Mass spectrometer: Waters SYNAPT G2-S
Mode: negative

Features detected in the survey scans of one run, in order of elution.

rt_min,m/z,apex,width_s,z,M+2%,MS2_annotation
2.18,209.044,2.3e3,36,-,-,
2.27,369.078,6.8e4,17,1,-,
2.27,245.011,4.0e4,17,-,-,
2.27,255.087,1.6e4,25,-,-,
2.27,369.023,9.9e3,20,-,-,
2.27,391.060,9.5e3,25,-,-,
2.27,385.108,8.4e3,17,1,-,
2.27,399.124,7.8e3,17,1,-,
2.27,263.021,6.7e3,49,-,-,
2.27,160.040,6.6e3,25,-,-,
2.27,383.093,4.4e3,32,-,-,
2.27,153.019,4.2e3,24,-,-,
2.27,379.061,4.1e3,29,-,-,
2.27,363.161,3.5e3,32,-,-,
2.27,511.100,3.4e3,20,-,-,
2.27,358.082,3.0e3,20,-,-,
2.27,397.071,2.7e3,17,-,-,
2.27,261.133,2.6e3,29,-,-,
2.27,429.133,2.2e3,32,-,-,
2.27,225.075,2.1e3,29,-,-,
2.27,381.077,2.0e3,32,-,-,
2.27,213.075,1.7e3,54,-,-,
2.27,257.101,1.6e3,46,-,-,
2.33,212.001,2.0e6,20,-,-,
2.33,218.995,2.2e5,13,-,-,
2.33,275.021,1.2e5,20,-,-,C10H11O7S-
2.33,203.001,7.5e4,13,-,-,
2.33,377.140,2.7e4,17,1,-,
2.33,195.065,6.2e3,24,-,-,
2.33,161.024,5.4e3,20,-,-,
2.33,123.045,5.1e3,17,-,-,
2.33,191.034,4.8e3,20,-,-,
2.33,403.155,4.0e3,46,1,-,
2.33,315.015,2.4e3,36,-,-,
2.33,337.089,2.4e3,24,-,-,
2.33,199.096,2.1e3,29,-,-,
2.33,355.045,1.7e3,17,-,-,
2.41,178.051,2.6e6,12,1,-,C9H8NO3-
2.41,145.062,1.3e5,16,-,-,
2.41,250.070,4.4e4,20,-,-,
